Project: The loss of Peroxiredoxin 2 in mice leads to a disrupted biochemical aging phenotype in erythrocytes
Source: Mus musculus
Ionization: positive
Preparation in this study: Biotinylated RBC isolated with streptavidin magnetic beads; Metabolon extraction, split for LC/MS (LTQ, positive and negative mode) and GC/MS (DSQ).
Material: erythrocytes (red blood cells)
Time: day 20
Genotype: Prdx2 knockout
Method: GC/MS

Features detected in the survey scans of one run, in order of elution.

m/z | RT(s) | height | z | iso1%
253.1 | 1074 | 7.6e4 | - | -
399.0 | 1074 | 7.2e4 | - | -
269.2 | 1074 | 8.7e4 | - | -
280.2 | 1074 | 1.6e5 | - | -
266.0 | 1074 | 8.2e4 | - | -
354.7 | 1075 | 9.6e4 | - | -
222.2 | 1075 | 7.2e4 | - | -
190.7 | 1075 | 2.1e5 | - | -
253.1 | 1075 | 8.3e4 | - | -
429.1 | 1076 | 2.4e5 | - | -
148.2 | 1076 | 1.7e5 | - | -
326.5 | 1076 | 1.4e5 | - | -
340.5 | 1077 | 1.9e5 | - | -
135.3 | 1077 | 1.1e5 | - | -
340.0 | 1077 | 6.9e4 | - | -
415.2 | 1077 | 9.6e4 | - | -
250.5 | 1077 | 6.5e4 | - | -
96.9 | 1078 | 9.2e4 | - | -
264.5 | 1078 | 7.8e4 | - | -
401.2 | 1078 | 8.4e4 | - | -
338.9 | 1079 | 7.1e4 | - | -
489.0 | 1079 | 6.6e4 | - | -
266.7 | 1079 | 1.5e5 | - | -
251.1 | 1079 | 9.9e4 | - | -
190.4 | 1079 | 9.5e4 | - | -
431.1 | 1079 | 9.5e4 | - | -
87.1 | 1079 | 6.9e4 | - | -
278.5 | 1079 | 7.4e4 | - | -
279.5 | 1079 | 1.4e5 | - | -
339.6 | 1079 | 7.1e4 | - | -
248.9 | 1080 | 1.0e5 | - | -
117.0 | 1080 | 7.5e4 | - | -
340.5 | 1080 | 2.3e5 | - | -
67.0 | 1081 | 7.3e4 | - | -
328.0 | 1081 | 8.6e4 | - | -
416.4 | 1081 | 8.1e4 | - | -
165.0 | 1081 | 6.6e4 | - | -
190.2 | 1082 | 7.7e4 | - | -
189.3 | 1082 | 8.9e4 | - | -
